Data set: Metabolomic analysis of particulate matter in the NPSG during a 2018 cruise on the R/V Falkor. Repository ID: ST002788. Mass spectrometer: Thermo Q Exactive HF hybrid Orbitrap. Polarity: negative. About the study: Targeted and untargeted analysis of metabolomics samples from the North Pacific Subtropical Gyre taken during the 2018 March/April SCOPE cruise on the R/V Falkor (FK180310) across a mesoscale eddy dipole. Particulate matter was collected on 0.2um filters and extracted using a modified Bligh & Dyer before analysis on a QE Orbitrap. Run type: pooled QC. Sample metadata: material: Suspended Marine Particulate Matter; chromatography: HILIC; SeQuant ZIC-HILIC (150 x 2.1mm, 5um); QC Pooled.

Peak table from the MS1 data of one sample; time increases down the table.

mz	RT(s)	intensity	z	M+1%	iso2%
111.055	626	1.3e5	-	-	-
277.130	626	1.0e5	-	-	-
227.304	627	1.7e5	-	-	-
61.005	627	1.3e5	-	-	-
157.015	627	1.3e5	-	-	-
60.978	627	1.1e5	-	-	-
60.957	628	2.6e5	-	-	-
60.980	628	1.2e5	-	-	-
217.071	628	9.3e4	-	-	-
177.077	628	8.0e4	-	-	-
348.870	629	4.4e5	-	-	-
128.031	629	3.1e5	-	-	-
203.092	630	1.0e5	-	-	-
186.078	630	1.0e5	-	-	-
91.029	631	5.3e5	-	-	-
191.975	631	2.6e5	-	-	-
120.056	631	2.5e5	-	-	-
68.013	632	2.9e5	-	-	-
162.066	632	1.9e5	-	-	-
133.051	632	1.7e5	-	-	-
99.044	632	1.7e5	-	-	-
256.947	632	1.4e5	-	-	-
111.019	632	1.1e5	-	-	-
92.024	633	3.2e5	-	-	-
129.018	633	2.8e5	-	-	-
65.997	633	2.2e5	-	-	-
107.024	633	1.9e5	-	-	-
60.974	633	1.6e5	-	-	-
97.040	633	1.1e5	-	-	-
129.091	634	1.4e5	-	-	-
289.129	634	1.1e5	-	-	-
189.040	635	6.9e4	-	-	-
560.876	636	1.0e5	-	-	-
166.054	637	2.0e5	-	-	-
61.027	639	2.9e5	-	-	-
84.008	639	1.2e5	-	-	-
87.044	640	2.2e5	-	-	-
101.023	640	1.4e5	-	-	-
288.958	640	1.0e5	-	-	-
196.025	641	1.0e5	-	-	-
114.018	641	8.9e4	-	-	-
173.082	641	6.5e4	-	-	-
249.977	642	4.9e5	-	-	-
172.957	642	3.1e5	-	-	-
189.077	642	1.8e5	-	-	-
60.979	642	1.4e5	-	-	-
220.178	642	1.0e5	-	-	-
221.066	642	8.5e4	-	-	-
157.997	642	8.1e4	-	-	-
121.040	642	7.9e4	-	-	-
77.968	642	7.2e4	-	-	-
115.075	643	3.8e5	-	-	-
127.039	643	1.2e5	-	-	-
97.065	643	1.1e5	-	-	-
136.978	643	9.5e4	-	-	-
105.959	643	8.3e4	-	-	-
560.876	644	1.5e5	-	-	-
61.009	645	1.4e5	-	-	-
145.061	646	4.5e5	-	-	-
60.947	646	2.9e5	-	-	-
277.130	647	1.1e5	-	-	-
85.028	648	2.0e5	-	-	-
65.013	650	2.5e5	-	-	-
101.060	650	2.0e5	-	-	-
107.043	650	1.8e5	-	-	-
161.081	650	1.1e5	-	-	-
99.019	650	9.8e4	-	-	-
117.091	650	6.0e4	-	-	-
165.019	651	4.0e5	-	-	-
96.976	651	2.6e5	-	-	-
147.067	651	1.6e5	-	-	-
101.023	651	1.1e5	-	-	-
375.119	651	9.9e4	-	-	-
80.964	652	3.4e5	-	-	-
149.994	652	6.3e4	-	-	-
130.040	653	4.1e5	-	-	-
171.067	653	4.0e5	-	-	-
120.056	653	3.8e5	-	-	-
121.051	653	3.4e5	-	-	-
157.051	653	3.3e5	-	-	-
186.078	653	2.7e5	-	-	-
162.067	653	2.2e5	-	-	-
160.051	653	1.6e5	-	-	-
173.082	653	1.5e5	-	-	-
90.009	653	1.5e5	-	-	-
187.061	653	1.5e5	-	-	-
61.009	653	1.5e5	-	-	-
60.973	653	1.4e5	-	-	-
146.071	653	1.3e5	-	-	-
198.078	653	1.3e5	-	-	-
84.008	653	1.2e5	-	-	-
185.082	653	1.1e5	-	-	-
213.073	653	1.1e5	-	-	-
201.077	653	1.1e5	-	-	-
127.896	653	8.6e4	-	-	-
121.040	653	8.2e4	-	-	-
121.028	653	2.6e5	-	-	-
60.977	653	1.2e5	-	-	-
60.870	654	3.8e5	-	-	-
227.305	654	1.8e5	-	-	-
60.974	654	1.6e5	-	-	-
61.010	655	1.6e5	-	-	-
158.007	655	8.4e4	-	-	-
60.957	657	2.5e5	-	-	-
61.027	658	2.4e5	-	-	-
206.952	658	2.0e5	-	-	-
277.129	658	1.3e5	-	-	-
352.146	659	1.6e5	-	-	-
157.015	659	1.3e5	-	-	-
560.876	660	1.6e5	-	-	-
154.946	660	1.5e5	-	-	-
174.940	660	8.8e4	-	-	-
173.045	661	3.8e5	-	-	-
220.945	662	9.6e4	-	-	-
171.138	662	7.2e4	-	-	-
60.870	663	5.3e5	-	-	-
65.997	663	1.8e5	-	-	-
108.019	663	1.5e5	-	-	-
149.046	663	1.0e5	-	-	-
100.039	663	9.8e4	-	-	-
145.051	663	5.0e5	-	-	-
82.029	663	3.1e5	-	-	-
123.055	663	3.1e5	-	-	-
82.040	663	2.5e5	-	-	-
107.024	663	2.5e5	-	-	-
177.077	663	1.7e5	-	-	-
89.023	663	1.1e5	-	-	-
114.018	663	1.1e5	-	-	-
98.966	664	3.4e5	-	-	-
140.965	664	3.3e5	-	-	-
75.008	664	1.7e5	-	-	-
94.956	664	1.3e5	-	-	-
60.974	665	1.8e5	-	-	-
132.867	665	1.8e5	-	-	-
129.091	666	1.4e5	-	-	-
96.984	666	9.8e4	-	-	-
157.000	666	9.1e4	-	-	-
95.979	667	3.8e5	-	-	-
111.055	667	1.8e5	-	-	-
124.051	667	1.5e5	-	-	-
92.024	668	5.4e5	-	-	-
68.013	668	5.1e5	-	-	-
148.051	668	4.3e5	-	-	-
163.062	668	4.2e5	-	-	-
65.013	668	4.1e5	-	-	-
105.045	668	3.9e5	-	-	-
136.051	668	3.9e5	-	-	-
81.045	668	3.5e5	-	-	-
122.035	668	3.4e5	-	-	-
150.066	668	3.4e5	-	-	-
134.035	668	3.1e5	-	-	-
118.040	668	3.0e5	-	-	-
74.024	668	2.6e5	-	-	-
110.035	668	2.3e5	-	-	-
97.040	668	1.7e5	-	-	-
125.035	668	1.5e5	-	-	-
111.019	668	1.4e5	-	-	-
121.040	668	1.2e5	-	-	-
201.077	668	6.8e4	-	-	-
134.960	669	3.7e5	-	-	-
215.092	669	1.2e5	-	-	-
60.870	671	4.2e5	-	-	-
351.041	673	4.1e5	1	22	-
114.935	673	4.0e5	-	-	-
339.904	673	3.8e5	-	-	-
135.970	673	1.8e5	-	-	-
174.940	673	1.3e5	-	-	-
221.066	673	1.2e5	-	-	-
196.025	673	9.4e4	-	-	-
60.957	674	2.8e5	-	-	-
60.974	675	1.3e5	-	-	-
346.057	675	9.1e4	-	-	-
66.009	677	2.6e5	-	-	-
124.051	677	2.1e5	-	-	-
95.024	677	2.0e5	-	-	-
110.035	677	1.3e5	-	-	-
111.019	677	9.1e4	-	-	-
115.039	678	1.5e5	-	-	-
157.123	679	1.9e5	-	-	-
259.119	680	1.2e5	-	-	-
135.944	681	3.3e5	-	-	-
196.025	681	9.5e4	-	-	-
171.138	681	8.0e4	-	-	-
60.870	682	4.1e5	-	-	-
148.051	682	2.9e5	-	-	-
189.077	682	1.6e5	-	-	-
186.078	682	1.6e5	-	-	-
162.067	682	1.4e5	-	-	-
172.062	682	1.1e5	-	-	-
135.982	682	8.6e4	-	-	-
94.956	682	6.0e4	-	-	-
61.027	683	2.6e5	-	-	-
560.876	683	1.4e5	-	-	-
60.957	684	1.9e5	-	-	-
127.896	684	1.0e5	-	-	-
105.959	684	7.1e4	-	-	-
185.082	684	7.0e4	-	-	-
101.023	685	1.5e5	-	-	-
192.972	686	2.7e5	-	-	-
203.093	686	1.0e5	-	-	-
60.983	687	4.9e5	-	-	-
161.045	687	4.8e5	-	-	-
129.091	687	8.2e4	-	-	-
60.974	690	1.6e5	-	-	-
60.978	690	1.1e5	-	-	-
61.017	692	3.9e5	-	-	-
102.055	692	1.9e5	-	-	-
137.940	692	1.4e5	-	-	-
149.046	692	8.1e4	-	-	-
128.034	693	1.9e5	-	-	-
173.008	694	1.0e5	-	-	-
189.040	694	1.6e5	-	-	-
161.081	694	8.8e4	-	-	-
60.957	695	2.1e5	-	-	-
317.055	696	2.7e5	-	-	-
186.025	696	2.2e5	-	-	-
198.955	698	8.5e4	-	-	-
129.091	700	1.0e5	-	-	-
172.062	700	8.9e4	-	-	-
277.130	701	1.2e5	-	-	-
89.023	703	1.1e5	-	-	-
96.056	704	8.8e4	-	-	-
60.973	705	1.5e5	-	-	-
162.066	705	1.5e5	-	-	-
375.119	705	1.2e5	-	-	-
196.025	705	1.2e5	-	-	-
133.984	706	5.5e5	-	-	-
73.028	706	3.0e5	-	-	-
352.146	706	1.7e5	-	-	-
187.062	706	1.0e5	-	-	-
60.870	707	3.8e5	-	-	-
132.029	707	3.0e5	-	-	-
191.056	707	2.4e5	-	-	-
161.081	708	1.0e5	-	-	-
100.984	709	2.1e5	-	-	-
105.045	715	4.7e5	-	-	-
118.040	715	4.5e5	-	-	-
82.029	715	3.9e5	-	-	-
121.051	715	3.6e5	-	-	-
186.078	715	2.8e5	-	-	-
189.078	715	2.1e5	-	-	-
120.056	715	5.6e5	-	-	-
68.013	715	5.4e5	-	-	-
131.035	715	5.3e5	-	-	-
136.051	715	5.1e5	-	-	-
134.035	715	4.8e5	-	-	-
148.051	715	4.6e5	-	-	-
159.067	715	4.6e5	-	-	-
65.013	715	4.5e5	-	-	-
130.040	715	4.2e5	-	-	-
122.035	715	4.1e5	-	-	-
157.051	715	4.1e5	-	-	-
163.062	715	4.0e5	-	-	-
150.066	715	3.9e5	-	-	-
107.024	715	3.8e5	-	-	-
82.040	715	3.6e5	-	-	-
110.035	715	3.4e5	-	-	-
133.051	715	3.2e5	-	-	-
171.067	715	3.1e5	-	-	-
175.062	715	3.0e5	-	-	-
147.067	715	2.8e5	-	-	-
123.055	715	2.7e5	-	-	-
95.024	715	2.2e5	-	-	-
124.051	715	2.1e5	-	-	-
111.055	715	1.9e5	-	-	-
161.082	715	1.7e5	-	-	-
97.040	715	1.2e5	-	-	-
214.081	715	8.4e4	-	-	-
135.970	716	1.3e5	-	-	-
116.933	717	2.4e5	-	-	-
60.957	717	2.4e5	-	-	-
114.019	718	1.0e5	-	-	-
65.997	719	2.7e5	-	-	-
157.015	719	1.2e5	-	-	-
158.008	719	9.6e4	-	-	-
61.009	720	2.0e5	-	-	-
129.091	720	9.2e4	-	-	-
214.070	721	5.0e5	-	-	-
61.027	721	2.9e5	-	-	-
177.040	721	1.6e5	-	-	-
117.091	721	8.2e4	-	-	-
560.876	722	1.2e5	-	-	-
130.040	724	3.7e5	-	-	-
131.035	724	3.6e5	-	-	-
227.305	724	2.0e5	-	-	-
187.062	724	2.0e5	-	-	-
108.019	724	1.7e5	-	-	-
259.119	724	7.5e4	-	-	-
213.073	725	1.1e5	-	-	-
61.001	728	5.3e5	-	-	-
61.004	728	2.0e5	-	-	-
61.007	729	1.4e5	-	-	-
135.982	729	8.9e4	-	-	-
60.978	730	1.4e5	-	-	-
77.053	731	1.3e5	-	-	-
189.040	731	9.8e4	-	-	-
105.045	732	3.5e5	-	-	-
60.981	732	2.5e5	-	-	-
162.066	732	1.6e5	-	-	-
149.046	732	1.2e5	-	-	-
61.027	735	2.7e5	-	-	-
68.013	736	5.6e5	-	-	-
65.013	736	5.0e5	-	-	-
148.051	736	4.9e5	-	-	-
92.024	736	4.3e5	-	-	-
81.045	736	3.6e5	-	-	-
95.024	736	2.4e5	-	-	-
186.078	736	1.9e5	-	-	-
173.082	736	1.9e5	-	-	-
108.019	736	1.8e5	-	-	-
144.056	736	1.7e5	-	-	-
137.939	736	1.5e5	-	-	-
189.078	736	1.4e5	-	-	-
125.035	736	1.2e5	-	-	-
101.023	737	1.5e5	-	-	-
171.015	737	1.5e5	-	-	-
143.070	737	1.2e5	-	-	-
255.923	738	1.3e5	-	-	-
177.077	738	1.2e5	-	-	-
118.040	739	3.5e5	-	-	-
130.040	739	3.3e5	-	-	-
165.018	740	7.7e4	-	-	-
61.027	741	2.6e5	-	-	-
227.303	742	1.6e5	-	-	-
202.073	742	1.3e5	-	-	-
90.009	742	1.2e5	-	-	-
60.957	743	2.0e5	-	-	-
99.044	743	1.2e5	-	-	-
213.073	743	1.0e5	-	-	-
114.018	743	9.3e4	-	-	-
105.959	746	1.3e5	-	-	-
60.967	747	5.1e5	-	-	-
60.979	747	1.6e5	-	-	-
150.959	747	7.6e4	-	-	-
137.939	748	9.7e4	-	-	-
255.923	748	8.4e4	-	-	-
60.974	749	1.6e5	-	-	-
89.023	750	1.1e5	-	-	-
100.039	750	1.0e5	-	-	-
143.107	752	1.9e5	-	-	-
105.959	752	7.5e4	-	-	-
60.870	754	5.4e5	-	-	-
227.302	754	1.3e5	-	-	-
311.398	754	1.1e5	-	-	-
92.959	754	1.1e5	-	-	-
146.071	754	1.1e5	-	-	-
177.077	754	1.0e5	-	-	-
110.035	756	1.4e5	-	-	-
111.055	756	1.2e5	-	-	-
138.066	756	8.8e4	-	-	-
256.922	758	7.1e4	-	-	-
61.009	758	1.5e5	-	-	-
61.027	760	2.8e5	-	-	-
129.018	760	1.8e5	-	-	-
215.092	760	9.3e4	-	-	-
220.938	760	9.2e4	-	-	-
135.970	761	1.3e5	-	-	-
173.008	763	1.9e5	-	-	-
61.009	763	1.8e5	-	-	-
129.091	763	1.1e5	-	-	-
60.973	764	1.6e5	-	-	-
114.019	765	1.1e5	-	-	-
560.876	765	8.9e4	-	-	-
146.024	765	8.1e4	-	-	-
255.233	766	2.7e5	-	-	-
165.019	767	2.4e5	-	-	-
157.015	767	1.3e5	-	-	-
144.056	768	1.3e5	-	-	-
103.002	768	5.2e5	-	-	-
91.029	768	5.1e5	-	-	-
122.035	768	2.7e5	-	-	-
147.067	768	2.2e5	-	-	-
125.035	768	1.4e5	-	-	-
189.078	768	1.3e5	-	-	-
99.019	768	1.1e5	-	-	-
177.077	768	1.0e5	-	-	-
101.023	768	9.2e4	-	-	-
138.066	769	1.5e5	-	-	-
60.974	770	1.1e5	-	-	-
161.081	772	9.9e4	-	-	-
89.023	772	7.9e4	-	-	-
85.028	773	1.5e5	-	-	-
133.013	774	3.0e5	-	-	-
61.009	775	1.6e5	-	-	-
213.073	775	1.2e5	-	-	-
60.870	776	5.6e5	-	-	-
560.875	776	1.2e5	-	-	-
82.029	777	5.1e5	-	-	-
148.051	777	4.6e5	-	-	-
122.035	777	4.0e5	-	-	-
82.040	777	3.9e5	-	-	-
134.035	777	3.6e5	-	-	-
150.066	777	3.0e5	-	-	-
175.062	777	3.0e5	-	-	-
111.055	777	3.0e5	-	-	-
110.035	777	2.9e5	-	-	-
159.067	777	2.8e5	-	-	-
133.051	777	2.5e5	-	-	-
186.078	777	2.1e5	-	-	-
93.008	777	1.6e5	-	-	-
